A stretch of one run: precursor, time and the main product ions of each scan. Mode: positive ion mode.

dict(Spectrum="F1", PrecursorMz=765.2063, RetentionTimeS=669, peaks=[(117.095, 45), (133.092, 38), (157.127, 37), (352.218, 32), (375.244, 30), (381.241, 26), (389.252, 33), (410.257, 53), (424.273, 27), (431.282, 46), (439.284, 56), (467.315, 28), (468.305, 53), (497.323, 39), (505.341, 30), (526.342, 45), (584.391, 33), (621.426, 31), (701.483, 56), (701.821, 58), (702.150, 47), (716.156, 59), (716.498, 100), (716.822, 44), (717.161, 28), (737.505, 28), (745.506, 37), (761.508, 28), (762.009, 46), (762.784, 29)])

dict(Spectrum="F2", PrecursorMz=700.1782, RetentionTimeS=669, peaks=[(117.096, 38), (175.137, 30), (375.238, 35), (380.248, 41), (389.250, 37), (402.262, 53), (409.273, 33), (431.285, 53), (433.279, 50), (438.290, 45), (447.296, 59), (460.302, 55), (460.807, 30), (467.312, 33), (489.324, 50), (489.826, 34), (491.322, 50), (505.331, 36), (518.343, 53), (547.365, 32), (563.380, 46), (607.407, 33), (621.420, 40), (679.461, 47), (696.714, 100), (696.965, 92), (697.151, 36), (697.214, 58), (697.477, 46)])

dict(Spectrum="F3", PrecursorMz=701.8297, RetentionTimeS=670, peaks=[(409.271, 87), (431.284, 83), (433.281, 71), (438.290, 84), (447.296, 82), (460.305, 95), (467.310, 79), (489.324, 69), (496.335, 72), (505.339, 74), (563.382, 65), (665.448, 81), (679.466, 76), (698.979, 63), (699.229, 100), (699.482, 78)])

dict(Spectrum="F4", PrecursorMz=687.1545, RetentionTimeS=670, peaks=[(117.095, 49), (186.130, 39), (313.204, 57), (331.210, 39), (380.251, 67), (389.253, 47), (409.271, 100), (438.291, 89), (438.789, 48), (447.297, 93), (467.313, 72), (467.814, 38), (496.337, 36), (505.340, 89), (554.375, 36), (563.381, 52), (621.419, 64), (667.457, 71), (667.795, 85), (679.464, 90), (685.462, 95)])

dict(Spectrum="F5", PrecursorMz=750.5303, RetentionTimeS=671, peaks=[(87.049, 19), (117.094, 16), (175.137, 14), (233.178, 18), (366.237, 15), (388.242, 14), (409.271, 26), (417.269, 17), (424.781, 15), (460.305, 19), (467.314, 16), (475.323, 15), (504.331, 21), (504.831, 15), (505.338, 17), (518.353, 19), (533.348, 19), (554.378, 14), (562.868, 15), (621.419, 15), (686.807, 17), (687.145, 20), (701.488, 46), (701.816, 100), (702.149, 65), (702.487, 17), (730.828, 31), (731.176, 19), (731.506, 25), (737.504, 14), (746.838, 17), (747.012, 15), (747.263, 32), (747.509, 30), (748.006, 17), (748.533, 22)])

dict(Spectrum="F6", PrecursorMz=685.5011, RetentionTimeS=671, peaks=[(117.096, 22), (157.129, 17), (175.138, 24), (351.228, 19), (380.252, 29), (389.253, 34), (409.271, 29), (409.775, 19), (438.291, 50), (438.794, 21), (447.295, 49), (467.314, 39), (467.815, 27), (496.337, 34), (496.835, 17), (505.338, 28), (525.356, 28), (563.380, 40), (621.419, 46), (667.460, 17), (679.464, 36), (680.470, 17), (681.951, 20), (682.136, 56), (682.210, 29), (682.466, 100), (682.710, 24), (682.803, 37), (683.142, 31)])

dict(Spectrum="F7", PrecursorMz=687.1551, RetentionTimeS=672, peaks=[(117.097, 46), (175.137, 42), (186.129, 49), (233.182, 42), (313.203, 40), (380.251, 58), (389.254, 47), (409.272, 95), (409.770, 46), (438.291, 94), (438.794, 45), (447.296, 97), (467.315, 100), (467.813, 41), (496.332, 73), (496.833, 50), (505.336, 89), (525.355, 54), (554.375, 42), (563.379, 65), (621.423, 72), (667.793, 48), (679.463, 82), (685.458, 95)])

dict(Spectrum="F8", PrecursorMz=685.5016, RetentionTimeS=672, peaks=[(117.095, 44), (233.179, 31), (351.228, 33), (371.244, 33), (380.251, 64), (389.252, 63), (409.270, 73), (438.291, 81), (438.794, 39), (447.297, 82), (467.313, 63), (467.816, 39), (496.332, 55), (505.337, 48), (525.358, 37), (525.856, 38), (554.375, 29), (563.378, 58), (583.397, 29), (621.422, 69), (679.464, 89), (681.949, 35), (682.133, 65), (682.208, 30), (682.468, 100), (682.804, 46)])

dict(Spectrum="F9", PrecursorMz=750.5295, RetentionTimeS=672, peaks=[(99.086, 23), (117.095, 22), (175.140, 26), (389.250, 21), (395.256, 23), (424.276, 25), (446.290, 40), (447.295, 30), (463.288, 28), (467.320, 29), (467.813, 22), (475.307, 38), (496.338, 22), (504.330, 25), (505.342, 22), (525.350, 32), (533.346, 30), (563.379, 28), (679.465, 34), (686.804, 68), (687.136, 42), (695.454, 23), (701.491, 31), (701.817, 100), (702.152, 94), (702.493, 22), (737.513, 22), (747.000, 27), (748.532, 38)])

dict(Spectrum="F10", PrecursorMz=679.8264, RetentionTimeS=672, peaks=[(117.096, 41), (157.108, 26), (175.136, 23), (186.130, 32), (233.180, 20), (313.203, 27), (322.212, 18), (351.227, 32), (351.734, 18), (371.245, 19), (380.250, 61), (380.751, 22), (389.254, 58), (400.268, 24), (409.271, 94), (409.777, 34), (429.284, 24), (438.293, 100), (438.794, 51), (447.296, 67), (467.314, 85), (467.813, 42), (496.337, 75), (496.838, 44), (505.340, 57), (525.354, 50), (525.858, 32), (526.363, 19), (554.380, 41), (554.882, 19), (563.382, 26), (583.399, 27), (621.419, 31), (677.460, 33), (677.710, 33), (678.217, 17)])

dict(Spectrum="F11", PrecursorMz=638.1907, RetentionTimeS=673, peaks=[(117.098, 49), (489.334, 52), (634.925, 57), (635.399, 100), (635.436, 83), (635.929, 68), (636.447, 51)])

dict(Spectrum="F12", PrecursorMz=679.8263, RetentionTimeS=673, peaks=[(117.095, 49), (157.111, 21), (157.124, 18), (175.137, 30), (186.129, 33), (233.178, 23), (273.191, 17), (313.203, 28), (322.210, 19), (351.229, 53), (351.731, 18), (371.244, 28), (380.250, 79), (380.750, 30), (389.254, 69), (409.270, 96), (409.773, 34), (429.287, 19), (438.292, 100), (438.794, 48), (447.295, 86), (467.310, 82), (467.812, 43), (496.332, 81), (496.836, 37), (505.339, 48), (525.355, 58), (525.853, 31), (554.374, 32), (554.881, 18), (563.379, 32), (583.397, 22), (583.896, 19), (621.419, 21), (677.464, 18), (677.717, 21)])

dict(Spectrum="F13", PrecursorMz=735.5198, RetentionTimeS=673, peaks=[(108.091, 14), (117.096, 16), (132.105, 18), (172.112, 15), (186.127, 22), (389.252, 15), (438.289, 14), (447.299, 15), (467.310, 13), (482.321, 18), (511.339, 20), (511.828, 14), (563.382, 18), (569.379, 18), (621.425, 23), (679.461, 20), (686.805, 74), (687.138, 100), (687.473, 71), (687.807, 32), (688.138, 16), (716.161, 64), (716.487, 66), (716.825, 41), (731.841, 37), (732.167, 14), (732.511, 19), (733.152, 14)])

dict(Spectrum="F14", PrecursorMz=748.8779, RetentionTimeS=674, peaks=[(233.181, 37), (380.249, 33), (388.246, 52), (405.252, 36), (417.273, 36), (438.288, 57), (446.287, 52), (447.294, 42), (463.283, 32), (467.306, 36), (475.310, 43), (489.326, 37), (496.337, 37), (505.343, 31), (511.345, 34), (533.348, 31), (621.418, 34), (637.415, 39), (686.815, 70), (687.146, 42), (701.482, 66), (701.811, 74), (702.156, 74), (702.486, 39), (737.507, 45), (745.174, 45), (745.503, 98), (745.837, 100), (746.177, 94), (746.503, 39), (746.760, 38), (747.261, 32)])

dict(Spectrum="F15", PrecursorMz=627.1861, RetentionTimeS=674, peaks=[(624.450, 100), (624.957, 66), (625.458, 44)])

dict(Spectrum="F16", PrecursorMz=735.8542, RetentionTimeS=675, peaks=[(87.048, 13), (132.106, 17), (157.109, 13), (175.134, 16), (313.199, 14), (389.252, 23), (395.253, 19), (409.272, 16), (438.287, 14), (438.796, 13), (447.294, 18), (453.302, 19), (467.309, 14), (477.298, 17), (511.336, 16), (540.359, 21), (563.384, 19), (569.391, 17), (621.410, 17), (622.429, 12), (679.461, 17), (686.800, 41), (687.136, 100), (687.473, 73), (687.808, 41), (709.474, 15), (716.150, 18), (716.493, 34), (733.506, 30)])

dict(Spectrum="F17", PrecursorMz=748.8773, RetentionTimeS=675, peaks=[(99.086, 30), (117.094, 38), (157.126, 38), (388.746, 29), (389.254, 30), (405.250, 34), (417.269, 57), (446.283, 28), (447.292, 59), (475.310, 34), (504.330, 58), (504.832, 35), (505.332, 28), (525.347, 30), (533.348, 53), (562.377, 43), (563.375, 33), (621.423, 34), (679.460, 35), (686.797, 45), (687.143, 63), (687.476, 29), (701.480, 81), (701.814, 52), (702.154, 57), (737.501, 42), (745.175, 43), (745.505, 100), (745.837, 75), (746.502, 64), (746.838, 33), (747.002, 44)])

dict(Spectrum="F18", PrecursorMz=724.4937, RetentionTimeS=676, peaks=[(86.101, 8), (117.093, 7), (132.106, 15), (175.137, 5), (424.270, 5), (447.300, 7), (467.313, 7), (482.311, 5), (525.349, 6), (686.802, 15), (687.143, 13), (687.472, 8), (701.477, 76), (701.811, 100), (702.149, 77), (702.482, 33), (702.825, 12), (707.966, 6), (720.826, 37), (721.000, 5), (721.159, 49), (721.493, 47), (721.831, 20), (722.163, 7), (724.492, 6)])

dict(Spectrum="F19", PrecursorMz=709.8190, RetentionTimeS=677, peaks=[(686.804, 87), (687.138, 100), (687.473, 69), (687.807, 37), (688.143, 11), (706.146, 5), (706.815, 5), (707.468, 9), (707.718, 9), (707.970, 7), (708.222, 5)])

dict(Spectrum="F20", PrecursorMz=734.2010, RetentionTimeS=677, peaks=[(87.050, 18), (99.086, 18), (117.096, 23), (157.125, 19), (186.131, 18), (233.178, 26), (380.246, 24), (409.268, 31), (419.265, 24), (424.282, 30), (453.294, 20), (453.799, 18), (467.305, 19), (482.318, 19), (482.816, 38), (496.331, 18), (505.333, 20), (511.339, 24), (511.838, 20), (540.355, 18), (563.383, 18), (621.417, 21), (679.458, 20), (686.804, 86), (687.142, 100), (687.470, 66), (687.808, 19), (716.157, 22), (730.823, 34), (731.166, 69), (731.493, 30), (731.843, 21), (732.507, 18)])

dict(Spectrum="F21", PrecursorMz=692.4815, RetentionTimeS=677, peaks=[(117.097, 32), (157.107, 19), (157.124, 23), (317.193, 19), (373.245, 33), (380.246, 32), (389.257, 43), (402.259, 33), (409.267, 26), (409.769, 23), (431.283, 21), (433.279, 25), (438.290, 31), (447.294, 22), (460.301, 30), (467.310, 54), (489.323, 22), (496.330, 28), (518.351, 33), (547.360, 25), (667.460, 20), (668.125, 26), (674.455, 41), (674.703, 60), (674.950, 69), (675.203, 41), (687.478, 28), (688.145, 35), (688.480, 47), (688.809, 100), (688.952, 26), (689.141, 51), (689.478, 23)])

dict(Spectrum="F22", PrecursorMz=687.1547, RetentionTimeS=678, peaks=[(380.250, 38), (389.253, 36), (409.270, 55), (438.291, 63), (447.294, 66), (467.312, 64), (467.813, 34), (496.332, 41), (505.336, 44), (525.356, 38), (563.378, 35), (621.418, 49), (679.461, 65), (685.455, 100)])

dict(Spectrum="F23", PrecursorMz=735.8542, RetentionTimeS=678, peaks=[(380.250, 22), (389.250, 22), (409.268, 33), (424.279, 28), (438.291, 45), (447.292, 27), (453.297, 33), (467.316, 28), (482.315, 32), (482.818, 22), (511.340, 25), (525.344, 23), (540.362, 28), (598.406, 23), (679.458, 28), (686.801, 63), (687.136, 100), (687.473, 58), (687.807, 39), (733.233, 27)])

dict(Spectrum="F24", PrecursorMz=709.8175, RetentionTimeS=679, peaks=[(686.806, 94), (687.138, 100), (687.473, 68), (687.807, 33), (688.142, 14), (706.149, 10), (706.486, 15), (706.821, 9), (707.151, 6), (707.473, 7), (707.722, 8), (707.971, 11)])

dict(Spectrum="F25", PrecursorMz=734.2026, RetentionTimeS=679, peaks=[(117.095, 27), (380.251, 26), (389.253, 24), (395.249, 36), (409.271, 27), (424.274, 50), (424.778, 22), (438.292, 48), (447.292, 40), (453.296, 55), (477.304, 25), (482.316, 44), (496.331, 37), (496.833, 27), (505.333, 28), (511.338, 41), (525.351, 23), (540.361, 27), (554.371, 27), (563.374, 22), (569.380, 22), (621.419, 29), (679.456, 43), (686.805, 100), (687.139, 98), (687.472, 67), (687.800, 33), (730.829, 34)])

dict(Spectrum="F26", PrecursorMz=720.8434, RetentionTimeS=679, peaks=[(117.097, 27), (132.107, 46), (291.220, 11), (313.208, 11), (389.259, 10), (409.269, 14), (438.299, 16), (447.291, 22), (505.335, 10), (525.356, 14), (679.458, 17), (686.802, 11), (701.483, 100), (701.815, 73), (702.149, 63), (702.482, 28), (702.826, 11), (702.965, 18), (703.225, 23), (703.739, 11), (717.153, 16), (717.485, 11), (717.746, 11), (718.474, 31), (718.729, 40), (718.972, 30), (719.226, 13)])

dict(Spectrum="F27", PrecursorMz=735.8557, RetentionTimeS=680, peaks=[(117.095, 31), (380.251, 30), (389.255, 31), (395.256, 32), (409.268, 45), (424.278, 43), (438.290, 36), (447.302, 31), (453.294, 50), (482.315, 52), (496.331, 33), (511.337, 60), (511.838, 31), (686.801, 78), (687.136, 100), (687.474, 65), (709.469, 38), (732.994, 34), (733.241, 54), (733.489, 68)])

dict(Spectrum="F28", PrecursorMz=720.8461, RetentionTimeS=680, peaks=[(86.101, 33), (99.086, 18), (117.095, 32), (132.107, 42), (157.127, 18), (175.137, 20), (186.128, 27), (233.176, 19), (380.244, 18), (389.253, 21), (409.268, 30), (433.277, 19), (438.286, 18), (447.295, 21), (467.310, 29), (467.813, 19), (496.336, 21), (505.336, 22), (525.349, 26), (563.378, 21), (701.479, 86), (701.816, 100), (702.150, 50), (702.479, 26), (703.726, 18), (717.488, 25), (718.479, 37), (718.725, 45), (718.979, 44)])

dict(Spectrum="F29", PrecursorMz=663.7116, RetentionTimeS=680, peaks=[(371.245, 30), (409.272, 25), (541.853, 29), (649.432, 30), (660.183, 100), (660.441, 63), (660.689, 52), (660.946, 56), (661.483, 44)])

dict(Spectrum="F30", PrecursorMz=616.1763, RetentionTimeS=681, peaks=[(170.033, 53), (613.388, 100), (614.390, 68)])

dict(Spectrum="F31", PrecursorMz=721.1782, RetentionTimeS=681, peaks=[(117.096, 60), (132.106, 43), (175.136, 39), (375.238, 41), (380.253, 36), (389.253, 40), (402.260, 48), (409.266, 53), (431.283, 35), (438.288, 47), (447.291, 38), (460.305, 55), (467.313, 42), (489.321, 34), (554.379, 41), (563.378, 47), (621.426, 37), (665.450, 49), (679.458, 57), (701.477, 65), (701.813, 100), (702.145, 56), (702.478, 34), (703.220, 50), (703.465, 38), (718.474, 62), (718.722, 48), (718.978, 46)])

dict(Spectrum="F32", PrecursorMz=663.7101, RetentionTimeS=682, peaks=[(175.138, 47), (226.952, 53), (347.208, 54), (417.267, 46), (425.271, 44), (432.269, 57), (454.293, 54), (461.291, 55), (475.311, 51), (533.345, 70), (541.351, 46), (628.423, 45), (660.185, 92), (660.443, 64), (660.700, 100), (660.946, 61), (661.424, 45), (661.475, 58)])

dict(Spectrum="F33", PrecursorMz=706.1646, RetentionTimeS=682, peaks=[(685.707, 4), (685.955, 4), (686.803, 91), (687.138, 100), (687.472, 60), (687.809, 26), (688.142, 9), (702.484, 20), (702.815, 10), (702.977, 24), (703.224, 31), (703.476, 26), (703.727, 14), (703.980, 6), (704.222, 5)])

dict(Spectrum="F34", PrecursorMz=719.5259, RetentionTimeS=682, peaks=[(117.096, 58), (175.135, 43), (233.180, 38), (375.235, 35), (380.248, 40), (389.250, 41), (402.263, 35), (409.271, 37), (431.279, 63), (438.285, 42), (447.294, 56), (460.307, 73), (460.809, 37), (467.308, 43), (489.321, 48), (491.318, 42), (505.332, 40), (518.341, 41), (554.373, 36), (563.373, 37), (665.445, 47), (679.460, 48), (716.153, 73), (716.491, 91), (716.824, 100), (716.989, 34), (717.156, 53), (717.239, 47), (717.497, 33)])

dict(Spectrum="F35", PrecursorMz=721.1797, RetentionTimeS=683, peaks=[(117.095, 38), (157.128, 41), (313.203, 58), (373.241, 54), (409.266, 49), (431.280, 54), (438.292, 93), (447.300, 50), (460.304, 100), (460.807, 40), (467.313, 39), (489.326, 67), (496.332, 43), (496.831, 37), (525.356, 53), (563.383, 63), (621.423, 37), (665.447, 47), (679.458, 70), (680.465, 37), (701.484, 56), (701.814, 64), (718.477, 48)])

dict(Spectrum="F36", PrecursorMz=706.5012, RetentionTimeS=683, peaks=[(175.139, 5), (186.128, 8), (409.268, 7), (438.295, 5), (447.298, 6), (467.312, 6), (525.359, 5), (563.384, 4), (621.419, 5), (679.465, 7), (685.963, 5), (686.467, 4), (686.806, 94), (687.141, 100), (687.476, 57), (687.811, 26), (688.149, 6), (692.225, 4), (692.472, 4), (702.975, 15), (703.163, 7), (703.228, 37), (703.478, 39), (703.730, 23), (703.977, 12), (704.234, 4), (704.812, 4)])

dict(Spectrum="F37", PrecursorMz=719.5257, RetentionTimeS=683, peaks=[(108.091, 38), (117.096, 62), (132.108, 43), (175.138, 46), (179.120, 38), (342.227, 45), (389.251, 49), (409.278, 44), (431.283, 100), (438.287, 57), (447.299, 69), (460.303, 53), (467.310, 67), (489.326, 64), (496.336, 52), (518.348, 43), (547.369, 44), (563.377, 46), (621.413, 40), (679.465, 46), (703.478, 39), (716.154, 50), (716.497, 87), (716.822, 90), (717.152, 46), (717.485, 57)])

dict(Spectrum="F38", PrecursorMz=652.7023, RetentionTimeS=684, peaks=[(99.086, 23), (176.069, 23), (410.262, 31), (424.276, 22), (432.272, 33), (468.301, 24), (475.801, 23), (511.337, 23), (519.338, 29), (628.428, 25), (648.918, 25), (649.174, 26), (649.432, 100), (649.688, 49), (649.929, 29), (650.414, 42), (650.924, 24)])

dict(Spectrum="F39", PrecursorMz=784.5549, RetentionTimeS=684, peaks=[(157.125, 15), (247.834, 15), (417.276, 29), (439.279, 21), (439.792, 16), (453.291, 20), (459.299, 14), (468.307, 21), (497.325, 14), (511.833, 20), (526.337, 16), (547.356, 17), (613.404, 19), (686.828, 21), (687.141, 15), (687.476, 20), (687.801, 14), (720.814, 42), (721.159, 26), (721.498, 25), (735.502, 79), (735.839, 100), (736.174, 52), (736.510, 40), (764.862, 17), (765.190, 26), (767.514, 14)])

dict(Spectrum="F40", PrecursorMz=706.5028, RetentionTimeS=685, peaks=[(175.138, 7), (380.248, 9), (389.253, 12), (409.269, 16), (438.292, 16), (447.293, 13), (467.316, 18), (467.814, 8), (496.334, 17), (505.337, 10), (525.357, 11), (525.857, 7), (621.424, 9), (679.461, 13), (685.954, 7), (686.806, 100), (687.141, 99), (687.471, 52), (687.810, 23), (702.815, 8), (702.977, 33), (703.230, 64), (703.478, 57), (703.730, 31), (703.985, 20)])

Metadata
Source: Mus musculus
Acquired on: impact
Study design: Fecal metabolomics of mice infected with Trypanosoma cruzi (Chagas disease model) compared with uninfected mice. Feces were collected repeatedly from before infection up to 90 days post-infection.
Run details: treatment: Trypanosoma cruzi infection (CL+Luc); health: Chagas disease (infected); latitude and longitude as deposited: 32.84 N, 117.26 W; material: feces; time: day 24 post-infection; infection phase: post; extract: 50% methanol; method: LC-MS C18 positive ESI, maXis Impact
